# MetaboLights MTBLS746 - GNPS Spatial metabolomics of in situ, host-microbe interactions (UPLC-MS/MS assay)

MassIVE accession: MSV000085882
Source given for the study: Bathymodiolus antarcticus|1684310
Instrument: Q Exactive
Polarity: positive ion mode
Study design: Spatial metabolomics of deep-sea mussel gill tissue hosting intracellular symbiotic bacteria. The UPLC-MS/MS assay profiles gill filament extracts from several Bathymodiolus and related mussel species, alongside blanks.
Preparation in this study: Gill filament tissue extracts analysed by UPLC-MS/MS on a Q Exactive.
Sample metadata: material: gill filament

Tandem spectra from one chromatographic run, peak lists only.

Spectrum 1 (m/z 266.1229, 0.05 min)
m/z (Th)     Abund
-------------------------
241.0913     100.0
199.0444     84.8
156.9975     43.6
197.0290     22.5
243.1070     19.7
185.0290     14.6
142.9816     13.0
244.8889     6.7
159.0132     6.3

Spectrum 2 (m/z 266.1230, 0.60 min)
m/z (Th)     Abund
-------------------------
241.0912     100.0
199.0444     86.7
156.9976     48.7
243.1069     27.1
197.0290     22.7
185.0288     17.9
142.9817     11.1

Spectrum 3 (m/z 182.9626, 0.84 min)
m/z (Th)     Abund
-------------------------
162.9938     100.0
172.9781     49.5
134.9989     48.5
153.0094     31.8
144.9832     11.1
116.9886     9.2
154.9672     7.6
113.9640     5.1

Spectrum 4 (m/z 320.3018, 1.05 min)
m/z (Th)     Abund
-------------------------
118.0866     100.0
129.1388     49.7
203.2231     47.9
112.1124     6.3

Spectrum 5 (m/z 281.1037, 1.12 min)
m/z (Th)     Abund
-------------------------
245.1270     100.0
243.1114     33.4
281.1028     12.7
261.1371     4.6

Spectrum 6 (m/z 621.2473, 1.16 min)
m/z (Th)     Abund
-------------------------
621.2471     100.0
418.1681     27.6
429.1481     13.9
226.0686     10.9
244.0797     2.4
341.7941     1.5
576.0651     1.3
309.8837     1.3
221.0245     1.3
428.3477     1.2
614.3607     1.2
209.1612     1.2
418.0345     1.2

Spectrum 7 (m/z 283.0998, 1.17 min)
m/z (Th)     Abund
-------------------------
166.0839     100.0
247.1225     96.0
245.1271     68.7
140.0682     62.5
245.1074     24.9
243.1112     20.8
283.0999     14.5

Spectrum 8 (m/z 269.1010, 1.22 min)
m/z (Th)     Abund
-------------------------
136.0618     100.0
137.0652     94.0
137.0590     31.8

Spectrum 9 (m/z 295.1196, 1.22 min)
m/z (Th)     Abund
-------------------------
259.1427     100.0
295.1171     33.8
257.1270     23.2
275.1530     22.2
185.0584     21.4

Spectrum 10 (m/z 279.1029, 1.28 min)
m/z (Th)     Abund
-------------------------
149.0237     100.0
279.1044     57.1
261.1376     55.5
259.1222     13.6
223.0762     9.7
241.1120     9.6
243.1275     7.4
230.0955     5.0

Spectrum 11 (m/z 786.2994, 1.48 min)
m/z (Th)     Abund
-------------------------
786.2997     100.0
67.0363      26.6
565.2104     10.1
768.2856     4.6
562.7525     3.0
309.8087     3.0
679.0912     2.8
272.9275     2.6
447.0725     2.6
331.7315     2.6
589.5357     2.5
73.9597      2.4
178.0663     2.3

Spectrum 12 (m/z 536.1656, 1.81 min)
m/z (Th)     Abund
-------------------------
299.0616     100.0
167.0557     43.3
344.9760     16.9
281.0504     16.3
91.0580      14.8
415.0357     9.9
149.0446     8.3
359.0289     8.1
225.0431     6.3
532.7562     4.6
138.9969     4.3
237.2944     4.0
